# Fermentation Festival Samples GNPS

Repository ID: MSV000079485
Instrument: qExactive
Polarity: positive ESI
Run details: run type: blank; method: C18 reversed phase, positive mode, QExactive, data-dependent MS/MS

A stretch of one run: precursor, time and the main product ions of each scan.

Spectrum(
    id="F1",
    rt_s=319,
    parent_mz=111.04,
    peaks=[(111.044, 46), (111.081, 100), (111.092, 38)]
)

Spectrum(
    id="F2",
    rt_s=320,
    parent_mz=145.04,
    peaks=[(103.956, 13), (104.009, 5), (121.966, 99), (122.019, 100)]
)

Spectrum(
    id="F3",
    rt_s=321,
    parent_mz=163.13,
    peaks=[(105.034, 16), (116.966, 30), (139.982, 100)]
)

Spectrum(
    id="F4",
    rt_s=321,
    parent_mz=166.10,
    peaks=[(124.087, 100), (125.071, 9), (142.967, 56), (142.978, 26), (148.112, 26), (166.097, 40)]
)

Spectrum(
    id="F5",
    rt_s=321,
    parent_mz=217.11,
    peaks=[(101.060, 6), (111.045, 49), (112.937, 5), (129.055, 6), (129.070, 19), (136.130, 5), (155.070, 72), (173.081, 100), (199.096, 6)]
)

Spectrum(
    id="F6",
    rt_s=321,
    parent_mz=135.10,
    peaks=[(105.070, 7), (107.049, 15), (107.086, 100)]
)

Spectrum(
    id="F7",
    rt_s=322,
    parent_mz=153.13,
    peaks=[(107.086, 34), (109.102, 35), (111.044, 14), (111.081, 17), (111.969, 72), (121.029, 13), (125.060, 12), (129.979, 16), (135.117, 47), (153.127, 100)]
)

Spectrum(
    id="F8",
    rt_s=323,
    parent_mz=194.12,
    peaks=[(107.049, 4), (111.969, 4), (135.044, 38), (136.112, 6), (141.970, 9), (142.978, 4), (156.957, 2), (170.973, 17), (194.117, 100)]
)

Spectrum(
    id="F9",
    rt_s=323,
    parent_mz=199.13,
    peaks=[(100.076, 36), (111.081, 6), (111.117, 59), (125.002, 7), (125.097, 7), (158.004, 6), (163.148, 7), (199.130, 100)]
)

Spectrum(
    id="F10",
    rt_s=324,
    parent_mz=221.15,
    peaks=[(111.081, 5), (133.065, 5), (147.080, 4), (161.096, 5), (165.091, 5), (175.111, 12), (179.106, 4), (193.158, 5), (203.143, 15), (221.153, 100)]
)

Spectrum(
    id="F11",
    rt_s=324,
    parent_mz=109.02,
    peaks=[(109.065, 54), (109.076, 61), (109.101, 100)]
)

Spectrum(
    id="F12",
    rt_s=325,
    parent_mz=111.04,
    peaks=[(102.957, 100)]
)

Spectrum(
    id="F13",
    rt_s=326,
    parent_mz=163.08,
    peaks=[(105.034, 66), (116.966, 27), (139.982, 100)]
)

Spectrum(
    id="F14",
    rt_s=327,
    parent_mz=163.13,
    peaks=[(105.034, 100), (116.966, 17), (139.982, 57)]
)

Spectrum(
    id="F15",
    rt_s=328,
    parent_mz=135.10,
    peaks=[(105.070, 17), (107.049, 13), (107.086, 100)]
)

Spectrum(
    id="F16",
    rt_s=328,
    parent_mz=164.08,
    peaks=[(100.024, 7), (105.034, 45), (106.037, 100), (113.964, 36), (116.966, 5), (117.966, 16), (131.974, 9), (139.982, 16), (140.982, 59), (164.079, 54)]
)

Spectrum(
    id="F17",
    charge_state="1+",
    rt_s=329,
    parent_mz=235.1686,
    peaks=[(103.994, 2), (179.107, 23), (193.930, 4), (211.941, 3), (217.194, 3), (235.169, 100)]
)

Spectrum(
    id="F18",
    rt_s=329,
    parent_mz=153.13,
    peaks=[(107.086, 31), (109.101, 38), (111.044, 7), (111.080, 5), (111.968, 53), (121.029, 4), (125.060, 6), (129.979, 12), (135.117, 42), (153.127, 100)]
)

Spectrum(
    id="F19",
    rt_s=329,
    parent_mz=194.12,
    peaks=[(107.049, 4), (111.968, 2), (135.044, 33), (136.112, 5), (141.970, 6), (142.978, 5), (153.127, 1), (156.957, 2), (170.973, 14), (194.117, 100)]
)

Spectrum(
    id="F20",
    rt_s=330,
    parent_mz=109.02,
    peaks=[(102.882, 100)]
)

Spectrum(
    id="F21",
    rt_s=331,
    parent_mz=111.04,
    peaks=[(102.957, 100)]
)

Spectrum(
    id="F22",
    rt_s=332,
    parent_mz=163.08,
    peaks=[(105.034, 88), (116.966, 28), (139.982, 100)]
)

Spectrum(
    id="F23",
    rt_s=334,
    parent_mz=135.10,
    peaks=[(105.070, 8), (107.049, 12), (107.086, 100), (109.065, 4)]
)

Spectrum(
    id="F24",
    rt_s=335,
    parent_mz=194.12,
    peaks=[(107.049, 4), (135.044, 37), (136.112, 4), (141.970, 8), (142.978, 5), (170.973, 14), (194.117, 100)]
)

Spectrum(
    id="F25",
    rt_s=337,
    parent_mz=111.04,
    peaks=[(111.044, 48), (111.081, 100), (111.092, 56)]
)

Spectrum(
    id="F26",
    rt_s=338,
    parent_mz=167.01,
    peaks=[(102.971, 47), (107.086, 6), (120.981, 12), (121.101, 6), (125.986, 26), (143.996, 23), (149.023, 100)]
)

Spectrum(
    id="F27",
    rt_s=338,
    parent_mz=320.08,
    peaks=[(103.066, 8), (110.039, 7), (197.012, 14), (241.001, 12), (253.075, 60), (271.085, 32), (279.054, 44), (297.064, 100)]
)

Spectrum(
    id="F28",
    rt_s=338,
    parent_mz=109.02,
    peaks=[(109.065, 59), (109.076, 98), (109.084, 19), (109.101, 100)]
)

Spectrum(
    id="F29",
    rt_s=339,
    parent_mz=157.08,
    peaks=[(111.081, 3), (111.117, 3), (115.964, 42), (121.101, 4), (129.070, 2), (133.975, 9), (139.112, 11), (148.088, 2), (157.084, 100)]
)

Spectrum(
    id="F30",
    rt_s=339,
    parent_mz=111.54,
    peaks=[(100.958, 100)]
)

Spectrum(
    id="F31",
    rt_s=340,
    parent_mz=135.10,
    peaks=[(105.070, 13), (107.049, 15), (107.086, 100), (109.065, 5)]
)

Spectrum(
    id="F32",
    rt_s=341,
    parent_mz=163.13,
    peaks=[(105.034, 11), (116.966, 30), (139.982, 100)]
)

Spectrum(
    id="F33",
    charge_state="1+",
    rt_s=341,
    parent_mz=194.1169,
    peaks=[(107.049, 3), (111.969, 2), (135.044, 36), (136.112, 7), (141.970, 7), (142.978, 3), (153.127, 3), (170.973, 12), (194.117, 100)]
)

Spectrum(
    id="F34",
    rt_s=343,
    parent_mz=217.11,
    peaks=[(111.044, 46), (122.000, 5), (129.055, 6), (129.070, 9), (140.971, 5), (147.917, 4), (155.070, 100), (157.102, 7), (173.081, 96)]
)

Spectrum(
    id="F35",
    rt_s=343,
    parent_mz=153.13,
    peaks=[(107.086, 27), (109.101, 28), (111.044, 6), (111.081, 11), (111.968, 43), (117.960, 4), (125.059, 10), (129.979, 11), (135.117, 40), (153.127, 100)]
)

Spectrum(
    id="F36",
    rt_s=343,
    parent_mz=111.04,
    peaks=[(102.957, 100)]
)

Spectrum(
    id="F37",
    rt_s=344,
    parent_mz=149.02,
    peaks=[(105.034, 8), (111.044, 1), (121.029, 16), (121.039, 2), (121.101, 1), (131.049, 2), (149.023, 100)]
)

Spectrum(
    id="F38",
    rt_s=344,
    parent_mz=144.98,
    peaks=[(103.956, 13), (104.009, 4), (121.966, 100), (122.019, 84)]
)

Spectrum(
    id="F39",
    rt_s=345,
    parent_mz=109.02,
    peaks=[(109.065, 60), (109.076, 94), (109.101, 100)]
)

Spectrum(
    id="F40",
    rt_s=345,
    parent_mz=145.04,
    peaks=[(103.956, 13), (121.966, 100), (122.019, 70)]
)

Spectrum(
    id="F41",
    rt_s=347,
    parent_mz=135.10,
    peaks=[(105.070, 13), (107.050, 7), (107.086, 100), (109.065, 7)]
)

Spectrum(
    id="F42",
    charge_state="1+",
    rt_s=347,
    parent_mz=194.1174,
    peaks=[(107.049, 2), (111.969, 2), (135.044, 33), (136.112, 5), (141.970, 5), (142.978, 5), (170.973, 14), (194.117, 100)]
)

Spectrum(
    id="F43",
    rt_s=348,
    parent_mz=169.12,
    peaks=[(107.086, 100), (109.065, 8), (109.101, 27), (111.044, 6), (111.080, 6), (123.080, 6), (123.117, 30), (133.101, 9), (151.111, 46), (169.122, 25)]
)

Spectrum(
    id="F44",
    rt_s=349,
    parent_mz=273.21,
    peaks=[(101.060, 9), (111.044, 100), (115.076, 51), (129.055, 29), (143.070, 95), (161.081, 44)]
)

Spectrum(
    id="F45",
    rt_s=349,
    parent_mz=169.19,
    peaks=[(107.086, 100), (109.065, 8), (109.101, 17), (111.081, 5), (123.081, 16), (123.117, 34), (133.101, 8), (151.112, 40)]
)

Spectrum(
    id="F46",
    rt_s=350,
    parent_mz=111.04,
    peaks=[(111.044, 47), (111.055, 8), (111.081, 100), (111.092, 38)]
)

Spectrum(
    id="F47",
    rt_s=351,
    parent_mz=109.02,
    peaks=[(109.065, 51), (109.076, 82), (109.101, 100)]
)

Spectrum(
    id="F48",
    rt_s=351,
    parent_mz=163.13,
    peaks=[(105.034, 10), (116.966, 27), (139.982, 100), (145.065, 5)]
)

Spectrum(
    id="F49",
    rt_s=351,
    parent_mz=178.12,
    peaks=[(119.049, 35), (147.116, 2), (149.023, 2), (150.027, 4), (154.942, 3), (155.072, 7), (160.082, 2), (164.078, 20), (172.953, 3), (178.122, 100)]
)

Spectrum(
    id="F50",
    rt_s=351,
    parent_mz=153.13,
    peaks=[(107.086, 43), (109.102, 39), (111.045, 6), (111.969, 57), (117.960, 7), (121.028, 7), (125.060, 15), (129.978, 14), (135.117, 39), (153.127, 100)]
)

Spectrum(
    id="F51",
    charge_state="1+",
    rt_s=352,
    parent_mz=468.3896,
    peaks=[(133.086, 100), (152.182, 5), (177.112, 21), (239.149, 5), (283.175, 20), (300.988, 5), (315.179, 4)]
)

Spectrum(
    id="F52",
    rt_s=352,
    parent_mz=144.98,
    peaks=[(103.956, 13), (121.966, 100), (122.019, 64)]
)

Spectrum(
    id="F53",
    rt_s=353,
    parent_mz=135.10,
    peaks=[(105.070, 14), (107.049, 7), (107.086, 100)]
)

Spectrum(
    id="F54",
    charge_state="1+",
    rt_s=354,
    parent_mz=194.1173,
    peaks=[(107.049, 5), (111.968, 4), (135.044, 30), (136.112, 4), (141.970, 6), (142.978, 1), (153.128, 1), (156.957, 1), (170.973, 13), (194.117, 100)]
)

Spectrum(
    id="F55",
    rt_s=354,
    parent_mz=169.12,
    peaks=[(107.086, 100), (109.101, 19), (111.081, 7), (123.081, 7), (123.117, 37), (133.101, 16), (151.076, 5), (151.112, 48), (169.122, 18)]
)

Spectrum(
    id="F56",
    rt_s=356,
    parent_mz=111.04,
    peaks=[(102.956, 100)]
)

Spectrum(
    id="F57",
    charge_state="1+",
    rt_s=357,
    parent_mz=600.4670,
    peaks=[(133.086, 100), (177.112, 23), (243.159, 15), (283.263, 15), (457.668, 4)]
)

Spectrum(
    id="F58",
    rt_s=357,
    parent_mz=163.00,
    peaks=[(105.034, 10), (116.966, 32), (139.982, 100), (145.065, 4)]
)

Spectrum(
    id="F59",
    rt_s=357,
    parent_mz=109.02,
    peaks=[(103.121, 100), (107.086, 99)]
)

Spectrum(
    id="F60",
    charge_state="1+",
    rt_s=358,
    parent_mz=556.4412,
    peaks=[(117.091, 7), (133.086, 100), (177.112, 25), (199.133, 25), (283.264, 39), (315.111, 4), (332.400, 5), (361.316, 5), (480.083, 5), (514.016, 4)]
)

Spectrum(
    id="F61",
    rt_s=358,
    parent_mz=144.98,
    peaks=[(103.956, 14), (121.966, 100), (122.019, 52)]
)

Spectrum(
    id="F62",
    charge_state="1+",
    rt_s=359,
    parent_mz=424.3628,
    peaks=[(133.086, 100), (151.096, 8), (177.113, 15), (239.148, 12)]
)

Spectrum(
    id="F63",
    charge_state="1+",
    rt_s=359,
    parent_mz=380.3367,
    peaks=[(107.070, 6), (133.086, 100), (151.096, 10), (177.112, 14), (195.122, 47), (363.310, 4)]
)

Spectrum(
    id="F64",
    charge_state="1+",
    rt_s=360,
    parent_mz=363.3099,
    peaks=[(133.086, 67), (149.023, 100), (151.097, 9), (177.112, 8), (239.092, 26), (243.138, 9), (277.142, 10), (289.144, 12), (327.195, 12), (345.206, 23)]
)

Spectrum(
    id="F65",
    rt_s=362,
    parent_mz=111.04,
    peaks=[(111.044, 41), (111.056, 10), (111.081, 100), (111.092, 44)]
)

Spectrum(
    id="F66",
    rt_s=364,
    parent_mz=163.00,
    peaks=[(105.034, 14), (116.966, 30), (132.081, 4), (139.982, 100), (145.065, 6)]
)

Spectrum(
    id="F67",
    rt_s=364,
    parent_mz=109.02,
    peaks=[(107.086, 100)]
)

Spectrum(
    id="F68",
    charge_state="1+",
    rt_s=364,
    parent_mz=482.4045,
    peaks=[(133.086, 100), (177.112, 23), (195.123, 6), (201.087, 5), (283.175, 19), (379.261, 6)]
)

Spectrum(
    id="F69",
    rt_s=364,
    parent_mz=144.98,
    peaks=[(103.956, 14), (121.966, 100), (122.019, 42)]
)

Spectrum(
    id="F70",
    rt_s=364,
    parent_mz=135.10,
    peaks=[(105.070, 12), (107.050, 12), (107.086, 100)]
)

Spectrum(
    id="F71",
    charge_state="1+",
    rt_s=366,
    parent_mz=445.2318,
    peaks=[(179.068, 30), (259.034, 41), (312.298, 11), (315.096, 61), (333.108, 16), (343.162, 18), (359.026, 15), (371.158, 14), (389.169, 52), (445.232, 100)]
)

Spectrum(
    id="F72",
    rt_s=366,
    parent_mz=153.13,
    peaks=[(107.086, 33), (109.101, 35), (111.045, 12), (111.081, 7), (111.969, 58), (125.060, 14), (129.979, 18), (135.117, 38), (135.970, 5), (153.127, 100)]
)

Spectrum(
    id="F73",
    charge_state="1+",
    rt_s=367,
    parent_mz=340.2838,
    peaks=[(109.101, 4), (142.159, 9), (172.133, 4), (245.226, 10), (263.236, 16), (280.263, 33), (298.274, 100), (322.273, 9), (340.284, 47)]
)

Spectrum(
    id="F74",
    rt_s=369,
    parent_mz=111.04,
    peaks=[(102.957, 100), (106.015, 70)]
)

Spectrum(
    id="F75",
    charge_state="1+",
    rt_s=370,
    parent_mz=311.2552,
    peaks=[(127.022, 2), (209.117, 11), (237.112, 11), (311.255, 100)]
)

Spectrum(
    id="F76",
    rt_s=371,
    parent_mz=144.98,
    peaks=[(103.956, 13), (121.966, 100), (122.019, 37)]
)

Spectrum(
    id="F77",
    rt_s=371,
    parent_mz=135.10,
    peaks=[(105.070, 5), (107.049, 13), (107.086, 100)]
)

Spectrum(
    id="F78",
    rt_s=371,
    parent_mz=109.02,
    peaks=[(100.642, 100)]
)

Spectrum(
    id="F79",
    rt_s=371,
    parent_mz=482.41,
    peaks=[(133.086, 100), (177.112, 19), (283.175, 11)]
)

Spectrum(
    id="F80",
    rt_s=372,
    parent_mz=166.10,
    peaks=[(115.964, 6), (124.087, 100), (125.071, 9), (142.967, 25), (142.978, 9), (148.112, 21), (166.097, 42)]
)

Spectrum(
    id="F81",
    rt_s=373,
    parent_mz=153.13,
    peaks=[(107.086, 34), (109.101, 39), (111.044, 14), (111.080, 17), (111.968, 51), (117.960, 5), (125.060, 7), (129.979, 13), (135.117, 39), (153.127, 100)]
)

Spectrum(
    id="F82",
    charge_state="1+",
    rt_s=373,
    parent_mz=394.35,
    peaks=[(107.070, 10), (133.086, 100), (151.028, 7), (151.096, 11), (177.112, 5), (195.122, 98), (265.709, 5), (338.997, 5), (357.225, 5)]
)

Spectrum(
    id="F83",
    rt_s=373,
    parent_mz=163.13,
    peaks=[(105.034, 16), (116.966, 30), (139.982, 100), (145.065, 9)]
)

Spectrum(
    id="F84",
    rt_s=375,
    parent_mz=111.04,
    peaks=[(102.957, 100)]
)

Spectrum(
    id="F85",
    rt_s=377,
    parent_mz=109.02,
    peaks=[(107.086, 100)]
)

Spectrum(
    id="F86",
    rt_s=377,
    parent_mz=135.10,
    peaks=[(105.070, 5), (107.050, 16), (107.086, 100)]
)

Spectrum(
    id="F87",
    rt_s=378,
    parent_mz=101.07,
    peaks=[(101.060, 69), (101.071, 100), (101.079, 98)]
)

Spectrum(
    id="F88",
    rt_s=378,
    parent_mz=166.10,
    peaks=[(124.087, 100), (125.071, 11), (142.967, 18), (142.978, 5), (148.112, 17), (166.097, 44)]
)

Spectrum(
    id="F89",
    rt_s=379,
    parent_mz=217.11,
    peaks=[(101.060, 8), (110.091, 5), (111.044, 56), (129.070, 9), (130.033, 5), (148.818, 6), (155.070, 100), (173.081, 77), (178.998, 5)]
)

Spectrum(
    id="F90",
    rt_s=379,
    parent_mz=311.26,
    peaks=[(109.101, 32), (123.117, 17), (209.117, 100), (237.112, 77)]
)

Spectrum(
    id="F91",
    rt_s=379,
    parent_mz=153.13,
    peaks=[(107.086, 37), (109.101, 35), (111.044, 16), (111.081, 6), (111.969, 44), (117.960, 13), (125.060, 7), (129.979, 16), (135.117, 40), (153.127, 100)]
)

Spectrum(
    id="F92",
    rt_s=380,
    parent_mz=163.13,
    peaks=[(105.034, 17), (116.966, 25), (117.070, 5), (132.081, 5), (139.982, 100), (145.065, 9)]
)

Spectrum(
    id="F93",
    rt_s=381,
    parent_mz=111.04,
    peaks=[(102.957, 100)]
)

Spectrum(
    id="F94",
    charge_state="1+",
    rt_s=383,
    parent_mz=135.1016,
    peaks=[(105.070, 12), (107.050, 14), (107.086, 100)]
)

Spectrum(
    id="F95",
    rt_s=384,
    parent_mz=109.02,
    peaks=[(109.065, 53), (109.076, 99), (109.101, 100)]
)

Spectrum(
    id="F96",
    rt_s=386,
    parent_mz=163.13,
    peaks=[(105.034, 21), (107.086, 5), (116.966, 31), (132.081, 7), (139.982, 100), (145.065, 12)]
)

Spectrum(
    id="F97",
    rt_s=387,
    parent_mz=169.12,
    peaks=[(107.086, 100), (109.065, 4), (109.102, 20), (123.080, 5), (123.117, 26), (132.934, 4), (133.101, 10), (140.141, 4), (151.111, 39), (169.122, 16)]
)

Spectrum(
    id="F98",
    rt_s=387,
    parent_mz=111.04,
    peaks=[(102.956, 100)]
)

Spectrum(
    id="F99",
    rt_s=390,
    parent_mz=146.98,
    peaks=[(105.954, 10), (123.964, 100), (124.015, 16)]
)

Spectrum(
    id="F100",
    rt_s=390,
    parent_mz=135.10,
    peaks=[(105.070, 8), (107.049, 16), (107.086, 100)]
)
